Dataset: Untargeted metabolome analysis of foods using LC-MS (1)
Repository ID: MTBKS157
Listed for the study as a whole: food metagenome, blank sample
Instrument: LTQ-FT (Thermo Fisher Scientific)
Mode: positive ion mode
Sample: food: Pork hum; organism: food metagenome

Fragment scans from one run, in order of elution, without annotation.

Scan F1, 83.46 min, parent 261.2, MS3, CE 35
243.2   10000 | 163.1   1454 | 135.1   1246 | 149.0   1223 | 187.2   1182 | 201.3   1070 | 131.2   1006 | 145.2   866 | 233.3   864 | 177.2   581 | 159.1   535 | 203.3   420

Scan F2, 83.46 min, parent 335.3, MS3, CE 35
261.2   10000 | 317.4   9741 | 243.3   7261 | 291.7   3328 | 173.0   2496 | 147.0   2412 | 225.3   2119 | 164.6   2094 | 209.4   1859 | 128.9   1534 | 153.5   1514 | 289.3   1466 | 149.1   1392 | 196.8   1331 | 215.3   1155 | 183.0   909 | 168.9   754 | 277.4   696 | 163.2   553 | 161.2   484 | 105.0   474 | 299.4   411

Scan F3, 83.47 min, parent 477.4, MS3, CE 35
418.3   10000 | 417.1   7871 | 282.5   2776 | 263.3   525

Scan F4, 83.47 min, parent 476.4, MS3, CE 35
418.3   10000 | 417.2   5015 | 258.1   1724 | 164.0   1329 | 181.3   740 | 162.6   662 | 220.2   425

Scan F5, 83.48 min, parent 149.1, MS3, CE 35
107.0   10000 | 120.7   9780 | 93.0   6401 | 79.2   2876 | 81.0   2025 | 83.0   1652 | 111.1   594 | 121.5   435

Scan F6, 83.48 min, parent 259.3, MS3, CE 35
241.3   10000 | 158.9   7070 | 231.1   4360 | 213.0   3994 | 199.2   3962 | 185.1   3833 | 161.3   3362 | 173.2   2822 | 145.1   2576 | 149.4   1606 | 175.2   1460 | 131.0   1234 | 81.1   1039 | 93.2   503

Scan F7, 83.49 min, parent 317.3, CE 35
299.2   10000 | 281.2   5444 | 269.3   931 | 151.0   787 | 132.9   562 | 289.3   451

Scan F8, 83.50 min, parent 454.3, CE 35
313.3   10000 | 436.3   776

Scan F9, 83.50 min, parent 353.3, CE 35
261.3   10000 | 243.2   3386 | 335.4   3069 | 263.2   889 | 245.2   559 | 163.2   406

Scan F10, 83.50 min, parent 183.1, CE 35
164.9   10000 | 146.8   4846 | 128.9   1008

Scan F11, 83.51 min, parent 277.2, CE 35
149.1   10000 | 259.3   9214 | 135.1   8560 | 241.3   8008 | 235.3   5342 | 163.1   4229 | 195.1   3635 | 121.1   2798 | 221.2   2686 | 207.1   2426 | 177.2   2372 | 181.0   2217 | 231.2   2186 | 159.1   1995 | 161.1   1929 | 199.2   1780 | 193.2   1711 | 217.0   1698 | 175.1   1251 | 133.0   969 | 213.1   962 | 107.0   837 | 185.1   778 | 173.1   760 | 189.2   751 | 81.0   723 | 147.0   719 | 92.9   694

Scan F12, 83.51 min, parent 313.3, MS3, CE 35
257.3   10000 | 239.1   4568 | 109.0   2284 | 95.0   1776 | 125.0   1350 | 96.9   1302 | 123.1   1116 | 151.1   1107 | 165.1   1000 | 137.0   984 | 221.2   836 | 179.2   403

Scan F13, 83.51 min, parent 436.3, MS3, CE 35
393.1   10000 | 395.7   2157 | 172.9   1525 | 138.9   1443 | 282.4   1320 | 172.2   1182 | 296.6   1034 | 181.1   914 | 254.7   671 | 326.3   631 | 418.7   619

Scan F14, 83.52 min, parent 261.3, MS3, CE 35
243.3   10000 | 163.1   2045 | 233.1   1279 | 173.1   1009 | 149.0   961 | 161.1   918 | 135.2   911 | 175.2   687 | 187.0   662 | 121.1   623 | 159.0   583

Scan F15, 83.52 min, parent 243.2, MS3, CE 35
187.1   10000 | 173.1   5400 | 135.0   3328 | 159.2   3259 | 201.1   2913 | 215.1   2032 | 145.0   1726 | 161.2   933 | 90.7   914 | 131.0   790 | 175.2   690 | 149.0   648 | 121.0   626 | 146.9   612 | 104.9   578 | 109.0   551

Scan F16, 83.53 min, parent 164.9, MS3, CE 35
147.0   10000 | 128.9   2974 | 146.3   1713

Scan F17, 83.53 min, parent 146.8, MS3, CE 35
69.0   10000 | 129.0   6895 | 110.9   1694 | 82.3   482

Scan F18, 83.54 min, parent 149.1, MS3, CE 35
121.1   10000 | 107.0   6250 | 92.9   5728 | 96.5   3027 | 80.9   2249 | 78.7   742 | 130.7   709 | 67.0   597

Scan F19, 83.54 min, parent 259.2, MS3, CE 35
241.2   10000 | 158.9   3853 | 171.0   2419 | 157.1   1361 | 199.3   1343 | 175.0   1271 | 185.2   1202 | 231.0   804 | 109.1   545 | 144.9   453

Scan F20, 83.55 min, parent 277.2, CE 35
149.0   10000 | 259.2   8184 | 135.0   6079 | 241.2   4968 | 163.1   4509 | 221.1   4141 | 235.2   3542 | 195.0   3311 | 121.0   3306 | 207.1   3120 | 231.1   2700 | 181.0   1882 | 175.1   1793 | 173.1   1636 | 213.2   1598 | 159.1   1398 | 177.1   1394 | 199.2   1381 | 189.1   1355 | 185.0   1305 | 107.0   1271 | 161.0   1116 | 193.1   1063 | 167.1   933 | 133.1   915 | 217.2   906 | 147.0   861 | 179.2   779

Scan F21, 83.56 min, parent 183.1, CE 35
164.9   10000 | 146.9   5327 | 129.0   955

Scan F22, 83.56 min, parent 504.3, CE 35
363.3   10000 | 486.2   812

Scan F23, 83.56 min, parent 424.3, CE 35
406.4   10000 | 270.3   3535 | 252.3   674

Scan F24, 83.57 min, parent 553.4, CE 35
535.6   10000 | 517.5   8081 | 499.5   1672 | 461.3   1035 | 369.3   762 | 411.6   695 | 483.4   687 | 255.4   676 | 465.6   653 | 429.2   647 | 467.4   644 | 341.4   626 | 365.5   549 | 185.1   502 | 293.2   499 | 507.3   489 | 457.4   483 | 355.4   479 | 396.9   472 | 371.4   441 | 405.4   440 | 419.5   432 | 227.3   426 | 447.5   425 | 489.5   416 | 435.4   410

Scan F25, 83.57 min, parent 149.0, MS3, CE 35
92.9   10000 | 121.0   8433 | 107.2   6450 | 81.1   972 | 78.5   700 | 104.9   645 | 141.2   616

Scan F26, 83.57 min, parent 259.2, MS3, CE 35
241.1   10000 | 159.0   2615 | 185.1   2377 | 203.1   1843 | 149.3   1820 | 199.4   1759 | 143.0   1516 | 214.2   1438 | 109.2   1385 | 213.0   1383 | 161.3   1328 | 175.4   1187 | 117.0   831 | 86.3   766 | 121.1   742

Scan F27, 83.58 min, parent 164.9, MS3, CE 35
147.0   10000 | 129.0   1565

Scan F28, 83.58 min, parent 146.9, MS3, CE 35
68.9   10000 | 129.0   2192

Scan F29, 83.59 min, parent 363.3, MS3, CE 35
271.3   10000 | 205.2   3198 | 135.1   2627 | 187.2   2201 | 159.2   1561 | 144.9   1499 | 173.1   1172 | 147.1   848 | 131.1   786 | 229.4   718 | 120.8   701 | 107.2   570 | 188.9   516 | 191.3   511 | 153.2   480 | 133.2   468 | 171.0   462

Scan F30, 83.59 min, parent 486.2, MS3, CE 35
443.2   10000 | 215.2   3503 | 157.2   3027 | 332.2   1158
